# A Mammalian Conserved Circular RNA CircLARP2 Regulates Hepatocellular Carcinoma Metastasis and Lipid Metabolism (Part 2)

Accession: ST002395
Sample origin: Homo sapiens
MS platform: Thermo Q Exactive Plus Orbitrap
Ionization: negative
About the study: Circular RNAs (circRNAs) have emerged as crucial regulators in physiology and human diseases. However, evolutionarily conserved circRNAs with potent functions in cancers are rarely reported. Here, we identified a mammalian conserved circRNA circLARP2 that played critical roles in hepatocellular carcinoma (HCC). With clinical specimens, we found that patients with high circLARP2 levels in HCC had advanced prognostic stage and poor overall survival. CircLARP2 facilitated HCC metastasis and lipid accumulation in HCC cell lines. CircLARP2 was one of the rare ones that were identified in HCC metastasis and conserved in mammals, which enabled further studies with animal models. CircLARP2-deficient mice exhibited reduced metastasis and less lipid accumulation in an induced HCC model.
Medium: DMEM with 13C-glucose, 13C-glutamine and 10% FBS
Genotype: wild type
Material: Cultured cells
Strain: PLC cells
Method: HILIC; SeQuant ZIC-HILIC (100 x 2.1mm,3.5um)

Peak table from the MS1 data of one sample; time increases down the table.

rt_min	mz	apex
8.99	805.571	7.1e5
8.99	802.561	3.8e5
8.99	519.405	3.8e5
8.99	787.582	3.4e5
8.99	815.604	2.3e5
8.99	816.608	2.0e5
8.99	813.598	1.7e5
9.01	789.588	4.5e5
9.01	793.602	3.2e5
9.01	788.585	3.2e5
9.01	785.575	1.7e5
9.03	801.629	1.7e5
9.05	790.592	3.0e5
9.05	786.579	2.3e5
9.05	791.595	4.6e5
9.05	779.554	4.3e5
9.05	769.540	2.6e5
9.06	741.518	7.2e5
9.06	776.544	4.1e5
9.06	751.553	3.2e5
9.06	749.547	2.5e5
9.06	750.550	2.2e5
9.06	755.566	2.0e5
9.06	748.543	1.8e5
9.07	767.534	7.3e5
9.09	831.587	2.4e5
9.09	802.561	3.8e5
9.09	815.604	3.2e5
9.09	819.618	2.2e5
9.09	814.601	2.2e5
9.09	813.598	2.2e5
9.09	749.522	5.1e5
9.09	772.528	4.0e5
9.09	759.557	2.5e5
9.09	775.537	1.8e5
9.13	757.599	4.8e5
9.13	761.613	3.5e5
9.13	755.593	3.2e5
9.13	568.495	2.0e5
9.14	726.549	2.1e5
9.15	688.492	6.8e5
9.15	717.518	5.8e5
9.15	691.502	3.3e5
9.15	701.536	2.5e5
9.15	703.543	2.3e5
9.15	716.515	2.1e5
9.15	700.533	2.0e5
9.15	702.539	2.0e5
9.15	728.555	2.0e5
9.15	699.530	1.9e5
9.15	698.526	1.7e5
9.15	810.565	6.2e5
9.15	836.580	1.8e5
9.17	831.587	4.9e5
9.17	845.633	2.6e5
9.17	857.602	2.0e5
9.17	844.630	1.9e5
9.17	833.593	1.7e5
9.19	828.577	3.7e5
9.19	843.626	3.3e5
9.19	841.616	3.2e5
9.19	840.617	2.5e5
9.19	832.590	2.4e5
9.19	839.610	2.1e5
9.19	742.531	3.4e5
9.20	714.508	9.6e5
9.20	743.534	7.8e5
9.20	729.559	2.4e5
9.20	727.552	2.3e5
9.21	112.985	8.0e5
9.21	790.537	2.8e5
9.21	779.552	1.7e5
9.22	760.551	4.7e5
9.22	838.597	2.7e5
9.22	767.534	2.1e5
9.23	819.586	2.6e5
9.24	812.582	2.0e5
9.24	815.592	1.9e5
9.25	751.538	8.6e5
9.26	793.571	4.7e5
9.26	790.561	3.7e5
9.26	803.604	3.1e5
9.26	801.597	2.6e5
9.26	802.601	2.2e5
9.26	800.594	1.9e5
9.26	807.618	1.8e5
9.27	733.550	3.8e5
9.27	739.570	3.4e5
9.27	732.546	1.7e5
9.27	735.557	5.4e5
9.27	822.439	2.3e5
9.27	731.543	1.9e5
9.29	786.566	3.5e5
9.30	752.523	2.4e5
9.30	790.503	1.9e5
9.33	762.565	6.3e5
9.33	765.576	3.3e5
9.33	775.609	2.3e5
9.33	779.623	1.8e5
9.34	793.548	3.9e5
